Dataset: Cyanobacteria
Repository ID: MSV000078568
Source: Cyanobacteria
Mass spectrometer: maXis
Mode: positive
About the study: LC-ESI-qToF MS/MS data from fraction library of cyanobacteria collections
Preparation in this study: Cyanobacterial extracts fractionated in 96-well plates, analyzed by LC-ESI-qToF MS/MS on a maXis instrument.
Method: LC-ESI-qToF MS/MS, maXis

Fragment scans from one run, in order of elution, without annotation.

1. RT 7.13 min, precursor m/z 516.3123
{"mz": [269.189, 432.220, 433.223, 434.218, 514.297, 516.311],
 "intensity": [0.04, 1.00, 0.24, 0.06, 0.20, 0.43]}

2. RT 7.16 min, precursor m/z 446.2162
{"mz": [93.102, 192.060, 206.025, 220.081, 272.116, 330.887, 345.240, 348.233, 443.340, 446.215],
 "intensity": [0.04, 0.03, 0.04, 0.04, 0.05, 0.04, 0.05, 0.04, 0.05, 1.00]}

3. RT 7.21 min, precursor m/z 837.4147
{"mz": [189.115, 190.101, 344.197, 396.215, 415.216, 420.122, 430.209, 448.214, 462.178, 837.420],
 "intensity": [0.09, 0.09, 0.08, 0.09, 0.09, 0.09, 0.11, 0.11, 0.11, 1.00]}

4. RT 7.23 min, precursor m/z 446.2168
{"mz": [220.078, 336.227, 366.235, 443.338, 444.347, 446.218],
 "intensity": [0.01, 0.01, 0.01, 0.01, 0.01, 1.00]}

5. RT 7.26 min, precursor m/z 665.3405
{"mz": [274.193, 322.088, 343.232, 345.243, 346.249, 348.287, 366.241, 369.245, 663.465, 665.340],
 "intensity": [0.16, 0.14, 0.18, 0.20, 0.14, 0.26, 0.14, 0.14, 0.26, 1.00]}

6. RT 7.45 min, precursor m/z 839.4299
{"mz": [174.090, 202.117, 318.113, 370.197, 398.229, 400.196, 414.208, 416.192, 432.222, 839.430],
 "intensity": [0.08, 0.09, 0.15, 0.08, 0.11, 0.09, 0.11, 0.09, 0.10, 1.00]}

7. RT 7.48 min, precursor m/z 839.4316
{"mz": [174.090, 219.097, 318.113, 380.218, 398.227, 414.208, 430.199, 432.218, 448.211, 839.431],
 "intensity": [0.04, 0.04, 0.10, 0.04, 0.07, 0.06, 0.06, 0.06, 0.04, 1.00]}

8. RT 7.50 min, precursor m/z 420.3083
{"mz": [123.117, 160.082, 171.872, 205.908, 247.130, 267.132, 275.958, 317.176, 395.194, 420.306],
 "intensity": [0.09, 0.08, 0.09, 0.08, 0.11, 0.08, 0.08, 0.08, 0.09, 1.00]}

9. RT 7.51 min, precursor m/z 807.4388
{"mz": [270.143, 300.121, 344.189, 376.244, 398.220, 416.224, 432.217, 448.211, 805.436, 807.437],
 "intensity": [0.24, 0.28, 0.25, 0.38, 0.36, 0.21, 0.37, 0.37, 0.29, 1.00]}

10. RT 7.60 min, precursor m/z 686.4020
{"mz": [231.166, 242.119, 243.122, 332.203, 333.212, 372.253, 445.292, 446.296, 447.313, 686.394],
 "intensity": [0.10, 0.67, 0.15, 0.09, 0.05, 0.07, 1.00, 0.25, 0.05, 0.06]}

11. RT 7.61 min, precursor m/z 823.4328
{"mz": [163.009, 175.097, 219.100, 366.237, 382.236, 398.228, 416.222, 464.193, 821.420, 823.436],
 "intensity": [0.24, 0.20, 0.30, 0.17, 0.21, 0.19, 0.33, 0.21, 0.46, 1.00]}

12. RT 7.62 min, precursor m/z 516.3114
{"mz": [255.098, 269.185, 330.232, 372.682, 432.216, 433.214, 434.221, 471.210, 514.297, 516.313],
 "intensity": [0.02, 0.03, 0.01, 0.02, 0.09, 0.02, 0.02, 0.01, 0.03, 1.00]}

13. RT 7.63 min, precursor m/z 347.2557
{"mz": [138.100, 226.202, 267.155, 285.175, 297.126, 304.257, 308.125, 319.219, 345.235, 347.255],
 "intensity": [0.04, 0.04, 0.07, 0.10, 0.06, 0.09, 0.04, 0.04, 0.12, 1.00]}

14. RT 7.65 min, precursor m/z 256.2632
{"mz": [57.938, 83.076, 121.004, 130.865, 138.105, 149.103, 201.105, 226.104, 231.063, 256.264],
 "intensity": [0.07, 0.07, 0.06, 0.07, 0.06, 0.08, 0.06, 0.07, 0.06, 1.00]}

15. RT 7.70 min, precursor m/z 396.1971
{"mz": [267.165, 285.177, 303.186, 308.184, 313.163, 318.156, 341.172, 343.171, 357.242, 396.198],
 "intensity": [0.03, 0.02, 0.03, 0.01, 0.01, 0.01, 0.01, 0.01, 0.01, 1.00]}

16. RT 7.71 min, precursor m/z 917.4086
{"mz": [257.121, 400.231, 414.123, 573.292, 646.320, 678.969, 790.008, 836.022, 915.521, 917.409],
 "intensity": [0.45, 0.69, 0.36, 0.34, 0.34, 0.49, 0.46, 0.38, 0.41, 1.00]}

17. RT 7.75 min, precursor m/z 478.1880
{"mz": [207.100, 282.185, 300.137, 313.695, 352.224, 368.201, 398.215, 415.139, 431.186, 478.190],
 "intensity": [0.03, 0.02, 0.04, 0.03, 0.03, 0.04, 0.05, 0.02, 0.03, 1.00]}

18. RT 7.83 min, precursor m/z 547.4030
{"mz": [195.139, 293.180, 308.217, 311.189, 312.191, 329.202, 330.197, 426.814, 545.368, 547.404],
 "intensity": [0.08, 1.00, 0.08, 0.90, 0.29, 0.36, 0.17, 0.08, 0.12, 0.32]}

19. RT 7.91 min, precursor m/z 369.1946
{"mz": [129.075, 159.121, 257.909, 263.134, 264.133, 281.139, 297.180, 299.146, 337.179, 369.195],
 "intensity": [0.06, 0.05, 0.05, 0.19, 0.09, 0.05, 0.05, 0.05, 0.08, 1.00]}

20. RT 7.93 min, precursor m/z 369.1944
{"mz": [247.141, 263.133, 281.142, 282.146, 295.150, 299.157, 329.194, 337.175, 367.247, 369.196],
 "intensity": [0.06, 0.19, 0.14, 0.08, 0.07, 0.09, 0.06, 0.09, 0.06, 1.00]}

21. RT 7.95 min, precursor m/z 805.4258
{"mz": [233.139, 370.204, 392.225, 396.210, 396.948, 462.172, 577.409, 801.466, 802.449, 805.424],
 "intensity": [0.07, 0.07, 0.09, 0.14, 0.07, 0.08, 0.10, 0.08, 0.11, 1.00]}

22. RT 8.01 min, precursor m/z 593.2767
{"mz": [307.224, 308.227, 549.246, 550.265, 564.262, 575.254, 578.253, 593.273],
 "intensity": [1.00, 0.28, 0.04, 0.05, 0.04, 0.03, 0.07, 0.15]}

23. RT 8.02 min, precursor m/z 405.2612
{"mz": [158.063, 273.102, 307.071, 307.224, 308.228, 308.950, 317.203, 351.240, 387.108, 405.261],
 "intensity": [0.02, 0.01, 0.01, 0.25, 0.12, 0.01, 0.02, 0.01, 0.01, 1.00]}

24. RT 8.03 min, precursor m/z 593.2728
{"mz": [306.175, 307.225, 308.227, 309.231, 521.236, 578.246, 593.276],
 "intensity": [0.03, 1.00, 0.16, 0.05, 0.04, 0.05, 0.20]}

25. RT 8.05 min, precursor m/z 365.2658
{"mz": [233.112, 234.158, 235.129, 275.157, 276.170, 293.211, 299.195, 317.198, 363.251, 365.267],
 "intensity": [0.08, 0.08, 0.20, 0.09, 0.06, 0.08, 0.06, 0.05, 0.10, 1.00]}

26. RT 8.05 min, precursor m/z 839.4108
{"mz": [90.980, 204.058, 206.130, 284.228, 287.164, 323.027, 446.171, 464.187, 465.183, 839.418],
 "intensity": [0.11, 0.11, 0.11, 0.11, 0.17, 0.12, 0.14, 0.21, 0.12, 1.00]}

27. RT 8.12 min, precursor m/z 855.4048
{"mz": [155.107, 173.135, 205.080, 334.082, 368.204, 398.365, 414.203, 479.143, 853.389, 855.406],
 "intensity": [0.04, 0.04, 0.04, 0.04, 0.04, 0.05, 0.06, 0.04, 0.08, 1.00]}

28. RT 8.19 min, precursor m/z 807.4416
{"mz": [366.235, 368.203, 382.239, 400.229, 414.213, 416.230, 432.212, 665.342, 805.432, 807.442],
 "intensity": [0.07, 0.07, 0.12, 0.06, 0.12, 0.07, 0.10, 0.07, 0.09, 1.00]}

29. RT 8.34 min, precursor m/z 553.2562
{"mz": [257.185, 285.132, 397.214, 503.282, 517.794, 529.751, 551.287, 551.383, 551.650, 553.258],
 "intensity": [0.07, 0.07, 0.08, 0.07, 0.07, 0.08, 0.07, 0.09, 0.07, 1.00]}

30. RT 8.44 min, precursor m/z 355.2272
{"mz": [49.907, 162.065, 168.009, 214.125, 240.120, 288.919, 325.212, 327.193, 331.305, 355.230],
 "intensity": [0.04, 0.04, 0.04, 0.04, 0.04, 0.11, 0.05, 0.04, 0.06, 1.00]}

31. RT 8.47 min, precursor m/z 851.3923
{"mz": [209.079, 217.076, 226.957, 234.090, 290.115, 376.239, 398.234, 849.421, 849.546, 851.393],
 "intensity": [0.14, 0.13, 0.18, 0.16, 0.16, 0.21, 0.16, 0.23, 0.19, 1.00]}

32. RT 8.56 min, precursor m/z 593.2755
{"mz": [307.221, 447.210, 461.230, 489.223, 492.229, 533.254, 534.259, 545.259, 547.216, 593.275],
 "intensity": [0.04, 0.05, 0.04, 0.04, 0.04, 0.11, 0.05, 0.04, 0.04, 1.00]}

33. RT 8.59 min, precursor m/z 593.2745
{"mz": [307.227, 460.223, 461.230, 505.221, 506.226, 533.253, 534.251, 562.290, 591.375, 593.275],
 "intensity": [0.03, 0.02, 0.03, 0.03, 0.02, 0.14, 0.04, 0.02, 0.02, 1.00]}

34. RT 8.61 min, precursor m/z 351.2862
{"mz": [113.134, 121.100, 177.131, 220.098, 222.149, 296.951, 333.274, 349.155, 349.183, 351.286],
 "intensity": [0.06, 0.06, 0.06, 0.08, 0.06, 0.08, 0.10, 0.09, 0.17, 1.00]}

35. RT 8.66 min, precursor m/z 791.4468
{"mz": [174.096, 380.191, 398.213, 399.207, 416.222, 417.227, 418.233, 448.195, 494.566, 791.446],
 "intensity": [0.07, 0.07, 0.32, 0.08, 1.00, 0.22, 0.08, 0.12, 0.09, 0.90]}

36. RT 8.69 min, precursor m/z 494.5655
{"mz": [153.162, 165.094, 288.921, 295.190, 325.338, 403.251, 424.894, 442.314, 447.301, 494.563],
 "intensity": [0.08, 0.08, 0.12, 0.08, 0.09, 0.07, 0.10, 0.08, 0.08, 1.00]}

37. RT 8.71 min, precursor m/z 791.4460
{"mz": [174.086, 366.238, 380.202, 398.212, 399.213, 416.223, 417.225, 418.221, 448.197, 791.445],
 "intensity": [0.03, 0.03, 0.03, 0.18, 0.07, 0.59, 0.16, 0.05, 0.05, 1.00]}

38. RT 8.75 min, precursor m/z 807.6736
{"mz": [295.196, 300.139, 313.203, 366.241, 384.215, 398.228, 432.201, 464.191, 551.432, 789.429],
 "intensity": [0.81, 0.50, 0.46, 0.64, 0.59, 0.96, 0.37, 1.00, 0.91, 0.44]}

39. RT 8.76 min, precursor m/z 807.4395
{"mz": [202.120, 318.115, 366.241, 367.243, 398.227, 399.233, 432.200, 464.189, 789.419, 807.440],
 "intensity": [0.05, 0.06, 0.08, 0.04, 0.11, 0.04, 0.05, 0.05, 0.04, 1.00]}

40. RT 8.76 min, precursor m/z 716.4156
{"mz": [161.093, 202.121, 258.145, 259.126, 269.153, 286.144, 287.162, 398.230, 714.438, 716.416],
 "intensity": [0.09, 0.09, 0.08, 0.09, 0.09, 0.13, 0.16, 0.16, 0.08, 1.00]}

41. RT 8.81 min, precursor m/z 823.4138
{"mz": [141.035, 179.070, 188.106, 193.076, 203.070, 376.256, 401.179, 411.201, 448.810, 823.415],
 "intensity": [0.05, 0.05, 0.05, 0.05, 0.05, 0.05, 0.07, 0.05, 0.05, 1.00]}

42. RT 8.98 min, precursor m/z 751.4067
{"mz": [191.057, 448.215, 494.559, 695.339, 709.380, 710.382, 711.376, 712.378, 713.386, 749.515],
 "intensity": [0.06, 0.10, 0.07, 0.06, 1.00, 0.38, 0.47, 0.19, 0.08, 0.16]}

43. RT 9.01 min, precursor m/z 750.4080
{"mz": [226.951, 301.212, 437.181, 476.752, 709.378, 710.384, 711.377, 712.379, 713.402, 748.450],
 "intensity": [0.12, 0.08, 0.07, 0.07, 1.00, 0.44, 0.57, 0.18, 0.08, 0.10]}

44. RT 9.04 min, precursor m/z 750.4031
{"mz": [246.119, 334.106, 655.153, 693.354, 700.851, 709.376, 709.525, 710.379, 711.388, 712.374],
 "intensity": [0.09, 0.09, 0.09, 0.12, 0.11, 1.00, 0.10, 0.47, 0.42, 0.37]}

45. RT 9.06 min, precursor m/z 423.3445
{"mz": [161.136, 204.178, 288.924, 313.203, 354.243, 404.298, 407.360, 421.154, 421.324, 423.344],
 "intensity": [0.08, 0.05, 0.15, 0.07, 0.06, 0.05, 0.06, 0.05, 0.07, 1.00]}

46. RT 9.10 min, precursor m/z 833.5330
{"mz": [219.100, 286.151, 366.244, 398.228, 412.193, 430.204, 432.203, 464.190, 817.420, 818.426],
 "intensity": [0.44, 0.32, 0.32, 1.00, 0.44, 0.46, 0.36, 0.82, 0.55, 0.34]}

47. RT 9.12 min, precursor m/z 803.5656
{"mz": [202.123, 204.050, 217.129, 234.097, 287.159, 316.112, 318.114, 366.242, 398.228, 790.410],
 "intensity": [0.85, 0.59, 0.65, 0.55, 0.59, 0.58, 0.82, 1.00, 0.79, 0.59]}

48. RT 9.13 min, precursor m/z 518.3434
{"mz": [152.144, 221.059, 305.089, 308.866, 327.265, 331.231, 433.238, 480.367, 515.368, 518.339],
 "intensity": [0.27, 0.25, 0.29, 0.34, 0.24, 0.21, 0.21, 0.21, 0.29, 1.00]}

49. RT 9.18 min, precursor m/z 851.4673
{"mz": [226.949, 424.251, 432.198, 433.207, 442.258, 443.259, 446.184, 464.187, 465.193, 851.467],
 "intensity": [0.11, 0.06, 0.11, 0.09, 0.19, 0.09, 0.08, 0.23, 0.14, 1.00]}

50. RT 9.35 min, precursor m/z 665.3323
{"mz": [307.222, 561.284, 575.311, 589.281, 591.286, 592.303, 601.282, 602.282, 619.284, 665.333],
 "intensity": [0.13, 0.16, 0.08, 0.28, 0.17, 0.10, 0.09, 0.11, 0.12, 1.00]}

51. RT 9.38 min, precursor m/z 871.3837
{"mz": [200.100, 202.125, 266.064, 302.122, 350.083, 398.232, 399.227, 431.190, 463.184, 871.385],
 "intensity": [0.08, 0.13, 0.10, 0.08, 0.31, 0.16, 0.10, 0.08, 0.17, 1.00]}

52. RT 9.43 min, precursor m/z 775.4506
{"mz": [325.173, 341.212, 366.241, 368.207, 400.222, 432.198, 433.205, 437.288, 734.309, 775.448],
 "intensity": [0.04, 0.04, 0.09, 0.05, 0.06, 0.06, 0.08, 0.04, 0.04, 1.00]}

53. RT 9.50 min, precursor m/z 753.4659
{"mz": [131.095, 344.201, 376.223, 653.315, 693.337, 709.379, 710.382, 711.379, 712.375, 713.406],
 "intensity": [0.11, 0.12, 0.12, 0.13, 0.12, 1.00, 0.91, 0.93, 0.29, 0.18]}

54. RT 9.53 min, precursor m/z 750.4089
{"mz": [277.172, 416.222, 655.315, 693.349, 709.380, 710.384, 711.383, 712.383, 713.384, 746.857],
 "intensity": [0.12, 0.09, 0.08, 0.13, 1.00, 0.33, 0.52, 0.25, 0.13, 0.08]}

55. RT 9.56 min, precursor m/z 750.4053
{"mz": [171.124, 226.952, 579.306, 693.348, 695.328, 709.382, 710.379, 711.379, 712.386, 747.856],
 "intensity": [0.08, 0.12, 0.07, 0.12, 0.12, 1.00, 0.82, 0.87, 0.26, 0.07]}

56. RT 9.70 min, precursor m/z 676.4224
{"mz": [178.069, 195.064, 225.093, 340.178, 358.189, 390.208, 391.224, 468.790, 658.414, 676.421],
 "intensity": [0.15, 0.08, 0.08, 0.12, 0.10, 0.09, 0.09, 0.09, 0.10, 1.00]}

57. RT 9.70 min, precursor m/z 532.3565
{"mz": [133.090, 158.968, 166.077, 189.101, 263.085, 398.881, 496.305, 529.381, 530.519, 532.356],
 "intensity": [0.07, 0.07, 0.07, 0.07, 0.07, 0.07, 0.08, 0.10, 0.19, 1.00]}

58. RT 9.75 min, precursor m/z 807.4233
{"mz": [366.241, 367.246, 368.200, 398.212, 400.223, 431.196, 432.199, 433.205, 465.171, 807.423],
 "intensity": [0.23, 0.13, 0.15, 0.14, 0.08, 0.09, 0.19, 0.11, 0.11, 1.00]}

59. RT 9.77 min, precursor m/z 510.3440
{"mz": [160.990, 177.112, 283.283, 468.355, 491.431, 496.008, 499.360, 508.573, 508.749, 510.348],
 "intensity": [0.08, 0.07, 0.08, 0.11, 0.08, 0.08, 0.08, 1.00, 0.08, 0.28]}

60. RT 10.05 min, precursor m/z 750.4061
{"mz": [226.953, 301.140, 413.265, 709.379, 710.378, 711.380, 712.383, 713.387, 746.839, 747.845],
 "intensity": [0.07, 0.08, 0.16, 1.00, 0.48, 0.59, 0.30, 0.15, 0.07, 0.07]}
